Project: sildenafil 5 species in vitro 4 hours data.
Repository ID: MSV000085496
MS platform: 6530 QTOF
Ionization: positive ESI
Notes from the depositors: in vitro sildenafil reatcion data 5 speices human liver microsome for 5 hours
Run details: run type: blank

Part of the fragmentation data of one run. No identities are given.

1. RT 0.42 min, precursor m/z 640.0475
119.0480:12 128.1274:7 136.0609:100 137.0581:52 176.9919:64 199.0682:20 331.0339:13 338.1294:31 492.8761:8 523.6166:11

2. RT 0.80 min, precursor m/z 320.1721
100.0514:100 112.9527:38 126.0608:34 129.8722:69 141.0491:62 153.0542:25 160.9899:22 162.9120:17 171.0699:18 222.8759:29

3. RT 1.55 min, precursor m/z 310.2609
107.0440:24 110.0609:29 112.1128:65 124.0735:29 139.0879:100 178.9011:32 186.8807:16 198.0636:19 200.9221:16 213.1108:14

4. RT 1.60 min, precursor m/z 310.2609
110.0694:65 112.0781:80 112.1095:100 128.1042:26 132.9022:47 139.0864:99 140.0918:30 151.1197:44 179.0212:38 200.9267:42

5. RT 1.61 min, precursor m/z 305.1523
128.9936:73 145.0144:61 147.0239:42 153.0655:53 153.9980:100 159.0241:97 169.0293:59 172.1110:68 181.0006:43 181.0784:42

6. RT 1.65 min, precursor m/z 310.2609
110.0641:66 111.0942:92 112.1157:100 120.0781:37 122.0558:59 123.0626:44 127.1221:59 132.9007:66 136.8922:37 139.0882:45

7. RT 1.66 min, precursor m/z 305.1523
110.0734:39 111.0872:61 124.0101:44 128.9923:84 129.9958:100 140.9947:49 147.0231:48 151.9961:83 153.0346:48 215.8301:37

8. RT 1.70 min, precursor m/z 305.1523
114.9753:40 115.9778:58 132.0205:60 134.0022:43 145.0228:53 146.0375:100 171.9265:62 172.9306:36 180.0080:45 225.0679:45

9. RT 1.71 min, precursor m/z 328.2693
112.0887:100 112.1074:65 112.9074:16 121.0757:54 124.1036:26 151.9037:68 160.9046:36 168.0999:43 181.0127:51 202.9109:53

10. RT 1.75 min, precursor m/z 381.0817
137.1317:10 206.8283:10 212.8497:100 215.0356:10 222.1599:19 222.9743:39 237.1007:10 325.2542:10 336.1225:13 353.3282:11

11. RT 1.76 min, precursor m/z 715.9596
156.8866:8 174.8993:16 212.8512:100 254.8612:12 330.7773:40 368.8952:25 448.7012:17 521.4383:25 564.5991:22 682.5319:8

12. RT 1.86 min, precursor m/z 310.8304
156.8074:44 175.0437:46 195.2354:56 220.9379:50 225.0990:45 240.0631:64 242.1164:100 249.7287:44 258.9649:52 291.7443:50

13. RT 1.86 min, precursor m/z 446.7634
120.9687:4 156.8877:6 174.8993:13 196.8778:6 212.8537:100 213.1875:2 214.8476:12 234.8291:4 250.8107:4 368.7399:5

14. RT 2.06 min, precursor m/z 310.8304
118.9856:23 130.1048:19 140.0896:100 174.0774:19 182.8949:21 191.0508:19 212.8559:76 242.1875:22 256.9931:19 259.7886:20

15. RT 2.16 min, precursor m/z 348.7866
106.0428:8 212.8484:100 214.8539:45 215.2073:14 221.9772:9 246.1153:8 274.8936:8 314.2104:9 317.2308:8 327.0333:7

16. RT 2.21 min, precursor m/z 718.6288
174.8957:10 212.8520:100 214.8517:15 292.8167:4 330.7768:50 332.7713:19 348.7806:9 368.7375:3 448.6919:13 450.7006:5

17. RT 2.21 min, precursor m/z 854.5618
174.8965:57 212.8521:92 330.7747:100 348.7836:32 448.6947:47 450.7019:24 466.7087:63 484.7155:27 504.6632:24 566.6216:25

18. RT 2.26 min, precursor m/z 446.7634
156.8887:2 174.8977:11 176.8879:1 212.8525:100 213.0266:2 214.7863:2 214.8520:18

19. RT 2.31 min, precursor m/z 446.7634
155.0786:1 158.8740:2 174.8952:14 176.8925:5 212.8517:100 213.0023:2 214.8530:27 234.8341:3 235.2783:2 246.0396:1

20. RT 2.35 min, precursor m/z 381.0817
110.0716:100 112.1121:27 117.0761:17 122.0202:12 123.0652:16 184.8951:32 186.0955:29 220.9222:57 231.9271:19 268.8085:17

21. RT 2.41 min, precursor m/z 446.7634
129.0459:4 136.0866:3 174.8950:15 192.8671:2 212.8514:100 213.0286:2 214.8524:21 214.9821:3 232.8704:3 252.1777:5

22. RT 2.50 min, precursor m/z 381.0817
112.1083:100 112.1485:13 129.1324:10 161.1073:17 170.0862:12 202.9095:9 220.9242:32 282.8742:29 300.8987:11 326.9301:13

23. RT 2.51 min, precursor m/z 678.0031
174.8988:19 212.8504:100 216.9095:41 312.0495:25 312.9277:30 330.0596:46 330.7864:30 330.9444:80 350.0041:51 410.9081:32

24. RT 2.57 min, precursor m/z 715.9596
136.0668:63 156.8860:100 174.8952:66 212.8499:59 236.8511:48 250.0935:57 270.9156:39 330.7769:60 350.8771:58 368.8925:57

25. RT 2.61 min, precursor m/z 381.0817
112.1120:100 113.1197:32 120.0768:27 128.0652:45 168.0638:32 182.9547:41 220.9222:81 225.1717:42 227.8716:28 268.9139:37

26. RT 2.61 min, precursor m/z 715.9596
156.8819:50 174.8974:66 252.9077:73 270.9231:39 288.9277:63 330.7771:56 350.8880:100 368.8927:92 405.9645:42 503.9434:59

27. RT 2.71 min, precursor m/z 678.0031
212.8461:23 216.9059:39 312.0572:71 312.9233:16 330.0606:40 330.9396:100 350.0051:16 368.0182:17 369.0159:18 447.9729:16

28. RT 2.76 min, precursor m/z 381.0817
110.0714:47 112.1087:34 122.9574:34 136.0742:45 159.8962:38 167.0960:43 202.9183:62 216.8569:72 220.9203:100 253.1318:35

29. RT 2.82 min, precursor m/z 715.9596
156.8842:49 174.8951:70 212.8463:53 236.8537:69 250.0950:53 254.8660:44 256.8576:49 270.9153:38 368.8981:100 405.9697:39

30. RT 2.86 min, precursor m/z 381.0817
112.1105:100 115.0862:29 136.0606:45 136.9235:22 143.0768:32 152.9020:25 198.8848:21 220.9156:32 230.9598:21 320.8081:27

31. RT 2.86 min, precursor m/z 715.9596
136.0624:21 156.8845:100 174.8954:48 252.9066:44 254.8608:46 299.1666:21 350.8719:22 368.8985:78 448.8637:24 520.7793:26

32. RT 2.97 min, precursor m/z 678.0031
216.9048:54 312.0484:55 312.9257:38 313.0518:19 330.0580:54 330.9370:100 332.9411:38 368.0284:20 368.7277:19 560.6769:19

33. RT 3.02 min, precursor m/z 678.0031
216.9059:60 228.9018:35 312.0529:68 312.9261:75 330.0601:100 330.9424:59 332.9343:59 336.7827:46 350.0074:79 410.9158:55

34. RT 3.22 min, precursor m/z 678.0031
129.0961:33 136.0640:43 312.0407:100 313.0551:53 330.9352:84 333.9415:57 350.0034:71 410.9094:51 561.6996:49 580.7349:36

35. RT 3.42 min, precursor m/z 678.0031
101.0708:34 136.0618:100 216.9424:36 234.8981:51 294.1161:57 298.9020:32 312.0538:90 330.0670:48 330.9365:81 410.9234:38

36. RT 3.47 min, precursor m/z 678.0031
136.0610:100 174.0155:48 216.8974:53 282.9157:95 312.0486:42 312.9377:45 330.9437:75 368.0119:60 410.9055:53 447.9779:95

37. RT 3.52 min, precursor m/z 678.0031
130.0778:18 175.1174:16 312.0519:31 312.9217:17 313.0489:17 330.0631:100 330.9338:38 331.0549:18 370.0013:20 447.9874:34

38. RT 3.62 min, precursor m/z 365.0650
108.0453:29 152.9044:55 157.0033:54 160.0804:35 184.0819:39 202.9065:100 220.9255:72 228.8663:25 232.8680:53 260.8633:25

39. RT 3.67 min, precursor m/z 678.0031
136.0645:100 193.1082:39 214.9546:28 215.0743:36 228.0965:48 268.1533:52 330.0526:54 330.9443:76 332.9308:33 540.6898:28

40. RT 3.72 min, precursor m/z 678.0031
216.9140:48 312.0543:56 313.0513:76 328.1490:40 330.9370:93 332.8925:42 335.0551:100 410.8965:40 427.0211:49 499.2827:37

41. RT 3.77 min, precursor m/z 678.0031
136.9290:28 217.0888:47 309.1443:42 312.0492:42 328.1862:52 330.9353:100 333.9382:40 381.7669:33 410.8994:66 412.9015:37

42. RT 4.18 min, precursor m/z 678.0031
129.1020:28 136.0620:100 185.0587:20 311.6691:32 312.0503:27 330.0520:30 330.9409:19 390.1612:30 465.9879:10 494.9219:11

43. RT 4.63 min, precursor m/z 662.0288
104.0532:49 119.0131:97 136.0648:94 143.0747:53 200.9271:50 215.0665:58 235.9962:65 312.0473:55 314.0341:48 334.0333:100

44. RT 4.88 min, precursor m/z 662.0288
136.0551:77 158.0410:81 159.0427:59 159.0658:52 198.9718:61 278.9343:53 300.8818:58 312.0632:58 314.9642:100 436.8670:49

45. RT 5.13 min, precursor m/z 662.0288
119.0111:32 136.0615:43 200.9292:60 233.0756:40 296.9691:36 314.9644:100 330.0689:61 334.0181:27 352.9449:28 366.6706:24

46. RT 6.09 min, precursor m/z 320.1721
118.9164:28 122.9453:10 140.9519:13 144.9165:10 184.8966:12 186.9155:34 186.9584:8 200.9310:21 202.9052:100 232.0465:12

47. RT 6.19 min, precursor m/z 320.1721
129.8786:43 152.9057:8 159.0421:17 184.9030:12 189.0420:21 198.8910:17 198.9180:11 202.9109:100 216.8719:8 220.9126:24

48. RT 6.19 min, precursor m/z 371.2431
108.0455:39 119.0338:29 119.0810:14 124.0419:14 136.0622:100 137.0621:17 147.0770:33 165.8863:9 212.8776:9 282.8922:11

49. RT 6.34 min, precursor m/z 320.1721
114.9439:12 122.9548:11 139.0260:13 140.9534:24 160.9656:7 166.9346:14 184.8987:100 202.9075:81 220.9217:36 226.8529:10

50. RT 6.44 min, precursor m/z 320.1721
100.0507:21 152.9011:37 160.9535:72 180.9215:22 184.8984:17 202.9096:100 214.8620:17 220.9128:79 222.8551:56 260.8595:27

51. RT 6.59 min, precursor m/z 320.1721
105.9132:7 118.9219:8 118.9476:6 122.9400:12 159.9018:30 179.0831:10 184.8991:86 198.9782:26 202.9105:100 220.9207:45

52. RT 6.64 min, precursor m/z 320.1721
114.8412:11 120.9534:37 122.0091:13 146.0343:44 184.8980:13 198.9302:11 202.9104:100 204.9232:10 220.9105:35 223.9255:10

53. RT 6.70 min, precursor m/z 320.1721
102.9617:24 108.9561:23 120.9558:28 140.9572:24 143.0342:60 164.8678:34 168.9081:16 177.1041:18 197.9444:29 202.9098:100

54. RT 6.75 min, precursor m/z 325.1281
100.1108:10 112.9680:13 126.1201:6 140.9476:34 182.9009:20 184.9040:21 202.9149:100 203.9033:27 227.8772:25 232.8670:17

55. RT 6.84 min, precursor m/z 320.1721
100.0537:32 102.9701:24 126.0612:22 132.0915:14 142.0796:28 144.9794:25 149.0047:14 182.9072:20 202.9117:100 215.8700:17

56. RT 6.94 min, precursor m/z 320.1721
100.0471:100 105.0731:46 140.9483:19 157.0037:21 164.8236:21 168.9039:41 184.8854:31 202.9070:41 256.8352:10 262.8781:53

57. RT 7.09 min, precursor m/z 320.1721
123.0488:40 126.0619:100 143.0286:13 157.0036:18 184.8974:21 197.8564:33 202.9128:62 220.9203:16 256.8271:20 262.8711:18

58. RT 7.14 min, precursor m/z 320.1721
100.0493:9 122.9452:8 125.0670:11 140.9496:45 144.9171:31 159.8954:8 184.8888:22 202.9085:100 240.8458:11 256.8351:31

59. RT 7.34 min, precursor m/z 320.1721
100.0540:24 112.1051:48 128.9424:77 129.9208:25 142.9551:18 202.9062:100 215.8660:39 218.8820:26 233.1397:46 298.8034:39

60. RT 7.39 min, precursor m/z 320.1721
100.0452:27 110.9736:17 114.0638:18 114.9489:14 134.8878:21 142.9468:29 143.0339:21 184.9025:29 202.9066:100 258.8550:15
